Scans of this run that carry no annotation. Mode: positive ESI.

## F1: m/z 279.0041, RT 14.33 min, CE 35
149.1320(26%)
167.0158(7%)
193.1106(4%)
201.1153(11%)
204.9336(90%)
206.9914(5%)
221.0827(6%)
223.0199(2%)
232.9575(2%)
234.8878(9%)
237.8751(100%)
251.1025(6%)
252.9967(3%)
260.8644(27%)
263.1271(6%)
263.9935(2%)

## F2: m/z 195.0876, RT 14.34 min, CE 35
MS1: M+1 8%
90.1138(2%)
111.0733(2%)
138.1135(33%)
139.1028(88%)
152.0336(2%)
154.9954(100%)
178.0945(15%)
179.1492(6%)

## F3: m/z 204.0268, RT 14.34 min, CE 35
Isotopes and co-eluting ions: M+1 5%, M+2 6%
163.0934(100%)
180.9663(27%)
186.0364(2%)
187.0850(2%)

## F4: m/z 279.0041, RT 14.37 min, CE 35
87.1234(2%)
149.0368(33%)
167.0758(9%)
193.1050(5%)
201.1996(7%)
204.9924(91%)
206.9221(3%)
221.0968(5%)
223.0801(4%)
235.2490(9%)
237.8796(100%)
251.1805(2%)
252.2770(2%)
261.0693(24%)
263.2028(2%)

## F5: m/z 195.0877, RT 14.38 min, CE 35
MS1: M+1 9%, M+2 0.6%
111.0807(3%)
138.1568(33%)
139.1149(100%)
151.0015(2%)
152.0442(4%)
154.9180(84%)
172.9724(4%)
178.0645(15%)
179.1677(6%)

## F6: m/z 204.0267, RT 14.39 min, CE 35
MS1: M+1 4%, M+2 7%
163.0054(100%)
180.9561(23%)
187.0849(2%)

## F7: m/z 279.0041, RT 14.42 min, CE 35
87.0589(2%)
149.1342(20%)
167.1112(10%)
193.0400(5%)
201.1426(10%)
204.9532(75%)
207.0486(3%)
221.1660(4%)
222.9237(3%)
235.0334(4%)
237.8754(100%)
253.1552(3%)
260.9112(25%)
262.8716(5%)

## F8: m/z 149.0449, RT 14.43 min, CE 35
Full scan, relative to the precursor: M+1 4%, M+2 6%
107.0505(3%)
121.1274(5%)
133.0288(100%)

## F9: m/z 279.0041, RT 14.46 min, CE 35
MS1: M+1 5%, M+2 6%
101.0482(2%)
149.0674(27%)
167.0934(12%)
193.1489(3%)
201.0961(12%)
204.8964(90%)
207.1810(4%)
219.1990(2%)
221.2182(6%)
233.2443(2%)
235.0330(6%)
237.8691(100%)
251.2819(5%)
261.0461(25%)
262.8094(3%)
263.9804(4%)

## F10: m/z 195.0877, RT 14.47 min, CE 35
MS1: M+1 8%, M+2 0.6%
138.0301(31%)
139.1527(96%)
152.1603(5%)
155.0365(100%)
172.8987(4%)
178.0605(15%)
179.0467(8%)

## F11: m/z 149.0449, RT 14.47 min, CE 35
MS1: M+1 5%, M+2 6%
107.2235(3%)
121.1812(5%)
133.0701(100%)

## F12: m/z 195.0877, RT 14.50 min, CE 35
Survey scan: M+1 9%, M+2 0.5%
134.0927(2%)
138.1107(30%)
139.0937(72%)
154.9328(100%)
159.9980(2%)
173.0794(2%)
178.0866(18%)
179.0482(5%)

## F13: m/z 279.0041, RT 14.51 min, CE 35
149.1196(32%)
167.1396(13%)
193.1993(7%)
201.1326(14%)
203.2404(2%)
204.9742(100%)
206.9746(2%)
221.1522(8%)
232.8952(6%)
235.0716(10%)
237.9128(93%)
243.1475(4%)
251.2230(4%)
254.8102(3%)
255.7635(8%)
261.1021(31%)
262.9796(5%)
264.1231(6%)

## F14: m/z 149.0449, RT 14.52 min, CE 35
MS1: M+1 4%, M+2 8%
133.1338(100%)

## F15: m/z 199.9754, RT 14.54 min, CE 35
74.0793(9%)
100.1079(3%)
155.1655(5%)
158.1940(26%)
158.9569(100%)
159.9887(10%)
176.8852(3%)
181.0774(3%)
183.0554(4%)

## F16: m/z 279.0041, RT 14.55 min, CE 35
101.1197(3%)
149.1360(21%)
166.9551(7%)
193.0461(5%)
201.1398(14%)
205.0039(100%)
221.1724(2%)
222.9106(2%)
234.9859(6%)
237.7916(99%)
251.1183(3%)
253.0463(3%)
255.7128(12%)
260.9941(26%)
262.9958(4%)
263.9693(4%)

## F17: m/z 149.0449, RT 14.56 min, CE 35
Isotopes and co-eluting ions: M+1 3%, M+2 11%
121.1608(6%)
131.0728(3%)
133.0797(100%)

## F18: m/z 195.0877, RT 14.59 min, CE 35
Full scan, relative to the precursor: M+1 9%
138.0822(30%)
139.0964(98%)
152.1353(3%)
154.9880(100%)
168.2077(3%)
172.9004(3%)
178.0465(13%)
179.0296(10%)

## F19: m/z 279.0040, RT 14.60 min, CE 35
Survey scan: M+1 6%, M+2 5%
100.9793(2%)
149.0600(31%)
167.0651(9%)
193.0555(7%)
201.0447(7%)
203.1445(3%)
205.0579(77%)
206.9033(3%)
208.9329(2%)
221.1423(3%)
235.0410(10%)
237.9428(100%)
243.1490(3%)
251.1369(3%)
253.0376(2%)
255.8273(7%)
261.1082(23%)

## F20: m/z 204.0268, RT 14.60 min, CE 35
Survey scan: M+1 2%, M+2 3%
163.0179(100%)
181.0581(23%)
187.0955(2%)

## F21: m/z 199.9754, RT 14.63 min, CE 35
159.0428(100%)
176.8922(4%)

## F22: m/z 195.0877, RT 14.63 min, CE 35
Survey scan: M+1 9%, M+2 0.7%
111.1085(2%)
138.0732(26%)
139.0489(82%)
152.1425(2%)
154.9841(100%)
172.7937(2%)
178.1333(13%)
179.1302(5%)

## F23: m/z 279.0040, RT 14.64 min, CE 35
149.1770(25%)
166.9928(11%)
193.2107(2%)
201.1262(10%)
204.9394(100%)
207.1476(3%)
221.2591(3%)
223.0140(3%)
235.1706(10%)
237.8617(91%)
243.3066(3%)
251.0684(3%)
253.0450(2%)
261.0730(20%)
262.9000(6%)
264.0071(3%)

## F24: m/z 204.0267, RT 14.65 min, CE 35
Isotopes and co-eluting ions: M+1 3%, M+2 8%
163.0625(100%)
180.9728(26%)
185.9647(2%)

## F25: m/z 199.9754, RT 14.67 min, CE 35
74.0738(9%)
100.1302(3%)
155.1293(4%)
158.1550(24%)
158.9939(100%)
159.9594(9%)
176.9001(3%)
181.1649(3%)
183.0329(3%)

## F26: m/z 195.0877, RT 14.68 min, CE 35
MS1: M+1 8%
111.1355(3%)
134.1029(2%)
138.1725(29%)
139.1109(87%)
152.1624(3%)
155.0074(100%)
168.1783(2%)
172.8944(4%)
178.0844(10%)
179.0247(7%)

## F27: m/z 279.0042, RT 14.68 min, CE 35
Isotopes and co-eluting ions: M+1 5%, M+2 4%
149.0488(36%)
166.9734(8%)
174.9408(2%)
193.1530(6%)
201.0681(14%)
204.8268(96%)
207.2157(2%)
215.9173(2%)
221.2194(6%)
223.0802(2%)
234.1229(3%)
234.9673(5%)
237.8958(100%)
251.1623(4%)
255.0554(3%)
255.7912(7%)
260.3008(5%)
260.9983(21%)
262.9961(7%)
264.1237(4%)

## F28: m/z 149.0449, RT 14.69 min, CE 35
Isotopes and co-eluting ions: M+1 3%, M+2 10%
107.1144(4%)
121.0863(6%)
133.0227(100%)

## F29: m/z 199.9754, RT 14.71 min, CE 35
74.0795(8%)
100.0704(3%)
155.0050(4%)
158.0689(22%)
158.9817(100%)
159.9831(7%)
176.8426(2%)
181.0768(3%)
183.0481(3%)

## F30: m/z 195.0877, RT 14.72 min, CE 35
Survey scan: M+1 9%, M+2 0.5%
88.9669(2%)
109.8488(2%)
134.1792(3%)
138.0906(36%)
139.0798(89%)
151.9857(2%)
154.9339(100%)
173.0333(5%)
178.1579(10%)
179.1770(8%)

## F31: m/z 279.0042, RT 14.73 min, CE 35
101.0739(3%)
149.0927(30%)
167.0087(11%)
193.1993(7%)
201.1504(13%)
203.2318(4%)
205.0466(93%)
207.1920(4%)
221.1144(5%)
233.1287(3%)
235.1348(13%)
237.8055(100%)
251.0757(3%)
254.7751(3%)
257.9631(4%)
260.2498(3%)
261.0309(26%)
262.9842(7%)
264.0466(4%)

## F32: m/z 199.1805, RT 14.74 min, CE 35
72.0783(2%)
74.0975(100%)
126.9213(6%)
138.9236(3%)
153.1283(6%)
157.0929(6%)
158.0802(100%)
163.0919(6%)
178.9536(2%)
181.0932(23%)
183.9666(8%)
184.9894(2%)

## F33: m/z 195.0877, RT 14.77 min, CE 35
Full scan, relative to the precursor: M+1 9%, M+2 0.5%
89.1062(2%)
138.1443(29%)
139.1633(83%)
152.0899(4%)
155.0197(100%)
173.0040(4%)
178.0524(17%)
179.0290(7%)

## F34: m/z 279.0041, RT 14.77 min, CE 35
149.0126(32%)
167.2072(6%)
193.0551(6%)
201.1768(11%)
204.8470(100%)
206.9622(4%)
221.1908(7%)
223.1158(4%)
233.1189(5%)
235.0168(12%)
237.9283(88%)
251.0500(7%)
255.2458(5%)
255.9130(6%)
261.0103(33%)
263.0694(5%)
264.1087(4%)

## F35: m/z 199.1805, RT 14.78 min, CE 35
74.0970(75%)
100.1331(30%)
117.1315(5%)
127.0659(6%)
153.0775(3%)
154.9191(3%)
158.0774(100%)
162.9697(6%)
181.1530(21%)
183.9710(7%)

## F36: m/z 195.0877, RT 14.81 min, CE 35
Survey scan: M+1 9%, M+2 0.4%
90.0638(2%)
134.1229(2%)
138.1847(37%)
139.0943(88%)
151.1785(4%)
152.1796(4%)
155.0791(100%)
172.9372(3%)
178.0145(13%)
179.1639(7%)
183.8796(2%)

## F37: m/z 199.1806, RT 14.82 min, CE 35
100.1025(33%)
111.0594(2%)
126.9954(7%)
152.9429(8%)
156.8848(3%)
158.1083(100%)
163.0769(8%)
171.1990(3%)
181.2327(28%)
183.9769(7%)
184.9955(2%)

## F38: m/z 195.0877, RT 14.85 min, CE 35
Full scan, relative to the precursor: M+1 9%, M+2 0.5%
134.1461(3%)
138.1554(36%)
139.1062(90%)
152.0642(3%)
154.9052(100%)
159.9283(3%)
172.9796(6%)
178.1093(20%)
179.1710(9%)

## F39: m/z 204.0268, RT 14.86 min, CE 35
158.1126(2%)
162.9871(100%)
180.9958(27%)
185.9284(2%)
187.0434(4%)

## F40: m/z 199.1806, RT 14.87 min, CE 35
72.0437(4%)
100.0396(32%)
127.0176(8%)
153.0600(8%)
155.1282(2%)
156.9975(7%)
158.0399(100%)
160.9274(2%)
163.1087(9%)
179.1937(3%)
181.1640(31%)
184.0176(4%)
187.8070(2%)

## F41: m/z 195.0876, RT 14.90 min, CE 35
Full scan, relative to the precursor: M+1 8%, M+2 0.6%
90.0782(2%)
134.0913(2%)
139.1084(100%)
155.0025(95%)
173.1160(5%)
178.0736(18%)
179.1101(9%)
184.1447(2%)

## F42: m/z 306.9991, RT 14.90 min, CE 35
260.9552(3%)
265.8994(100%)
289.0226(8%)

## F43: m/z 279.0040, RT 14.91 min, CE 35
87.1225(2%)
95.1327(5%)
149.1639(32%)
167.0410(6%)
191.2229(2%)
193.0927(10%)
201.0723(11%)
204.9012(100%)
206.9032(3%)
223.2492(3%)
225.2641(2%)
235.0576(9%)
237.2606(15%)
237.8937(59%)
243.0567(2%)
251.0510(8%)
253.0613(4%)
260.2501(3%)
260.9749(28%)
263.0497(11%)
264.0784(4%)

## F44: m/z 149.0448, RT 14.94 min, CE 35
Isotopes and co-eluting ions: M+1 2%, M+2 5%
107.1092(3%)
121.1444(4%)
133.0360(100%)

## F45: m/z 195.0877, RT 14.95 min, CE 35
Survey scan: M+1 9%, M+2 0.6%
89.1247(3%)
90.0888(2%)
134.1044(3%)
138.0527(33%)
139.1067(90%)
155.0642(100%)
159.9909(2%)
167.9879(3%)
172.9929(4%)
178.0717(16%)
179.1000(6%)

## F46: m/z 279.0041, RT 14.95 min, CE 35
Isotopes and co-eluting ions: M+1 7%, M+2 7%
149.1272(29%)
167.1101(14%)
193.1623(4%)
201.1670(16%)
203.2162(2%)
204.2567(10%)
205.0378(87%)
206.9945(6%)
223.1011(2%)
232.9889(3%)
235.0727(5%)
236.2854(3%)
237.8465(100%)
251.1870(3%)
252.9837(2%)
255.7154(10%)
258.8033(2%)
260.8451(28%)
262.8979(4%)

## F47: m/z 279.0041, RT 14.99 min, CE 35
149.1372(27%)
167.0593(10%)
193.0966(5%)
201.0697(11%)
204.9472(100%)
207.0476(4%)
221.0204(7%)
233.0559(4%)
235.1491(7%)
237.1218(9%)
237.9928(92%)
242.8574(3%)
251.1778(6%)
255.1532(3%)
255.8498(8%)
260.7460(20%)
263.3148(3%)
264.0447(3%)

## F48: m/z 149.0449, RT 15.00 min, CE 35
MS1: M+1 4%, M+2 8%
93.0768(3%)
131.1460(4%)
133.1062(100%)

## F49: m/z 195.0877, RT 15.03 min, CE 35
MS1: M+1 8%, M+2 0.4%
90.1263(3%)
133.0315(2%)
134.0661(6%)
138.0588(25%)
139.1408(88%)
151.1210(3%)
152.1499(5%)
154.1115(3%)
155.1011(100%)
172.9145(7%)
178.1144(15%)
179.1443(7%)

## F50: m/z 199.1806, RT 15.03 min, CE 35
74.0637(98%)
100.0784(40%)
111.0745(3%)
126.9900(6%)
153.0597(11%)
157.0612(4%)
157.9793(100%)
171.0873(4%)
178.1825(2%)
179.0611(2%)
181.1355(26%)
183.9342(8%)

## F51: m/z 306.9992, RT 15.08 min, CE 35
261.0743(3%)
265.9647(100%)
283.1573(4%)
283.8445(7%)
289.0843(8%)

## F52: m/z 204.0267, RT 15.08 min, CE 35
157.9918(2%)
163.0095(100%)
180.9382(25%)
185.9608(2%)
187.1564(2%)

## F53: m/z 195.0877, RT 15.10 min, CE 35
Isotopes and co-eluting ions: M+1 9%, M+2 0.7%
134.1015(4%)
138.0753(34%)
139.0606(100%)
151.1139(3%)
152.0987(5%)
155.0948(97%)
172.8806(6%)
178.1684(17%)
179.0891(5%)

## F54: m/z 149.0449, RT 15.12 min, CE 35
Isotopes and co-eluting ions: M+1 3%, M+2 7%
93.1029(3%)
121.1454(8%)
133.0420(100%)

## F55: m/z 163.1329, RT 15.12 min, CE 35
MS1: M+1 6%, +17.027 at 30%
101.0645(8%)
105.0563(4%)
107.1246(100%)
117.1223(4%)
119.1277(6%)
121.0962(3%)
135.1030(19%)
137.0051(2%)
145.1455(8%)
147.0947(3%)

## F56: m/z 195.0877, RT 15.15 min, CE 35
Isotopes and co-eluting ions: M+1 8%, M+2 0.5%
89.1119(5%)
90.0730(4%)
111.1279(3%)
133.1778(2%)
134.0498(6%)
138.0325(27%)
139.1430(96%)
152.2004(3%)
153.8677(3%)
155.0178(100%)
164.0982(2%)
172.8845(4%)
178.1273(14%)
179.0935(8%)
184.1790(2%)

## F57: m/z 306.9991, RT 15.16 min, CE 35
260.9811(2%)
265.8718(100%)
283.2432(6%)
288.9915(7%)

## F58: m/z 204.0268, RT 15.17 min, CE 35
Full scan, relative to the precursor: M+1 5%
163.0340(100%)
180.9602(25%)
187.0471(2%)

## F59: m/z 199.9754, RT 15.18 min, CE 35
74.0971(8%)
155.1030(4%)
158.0233(21%)
158.9598(100%)
160.0349(7%)
176.8786(3%)
181.0933(4%)
183.1089(3%)

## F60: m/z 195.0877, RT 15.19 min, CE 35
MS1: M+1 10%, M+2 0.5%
89.0224(9%)
90.0773(12%)
133.1107(5%)
134.0714(11%)
138.0400(40%)
139.1088(99%)
151.0478(3%)
155.0553(100%)
173.0192(6%)
178.0873(18%)
179.1739(6%)

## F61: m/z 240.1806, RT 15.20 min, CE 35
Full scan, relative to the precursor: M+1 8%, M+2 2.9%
195.1015(100%)
198.9332(6%)
222.1250(3%)
223.0669(2%)

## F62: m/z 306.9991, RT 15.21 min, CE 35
261.0753(3%)
265.9904(100%)
283.1464(2%)
283.7930(6%)
288.9431(7%)

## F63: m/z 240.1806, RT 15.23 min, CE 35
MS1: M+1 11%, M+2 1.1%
195.0690(100%)
196.1640(7%)
197.9728(2%)
198.9871(8%)
199.9150(3%)
221.1418(4%)
222.2221(4%)
223.1381(8%)
224.0177(4%)
225.0780(3%)

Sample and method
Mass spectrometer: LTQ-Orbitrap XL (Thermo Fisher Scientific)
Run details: blank or medium control
Project: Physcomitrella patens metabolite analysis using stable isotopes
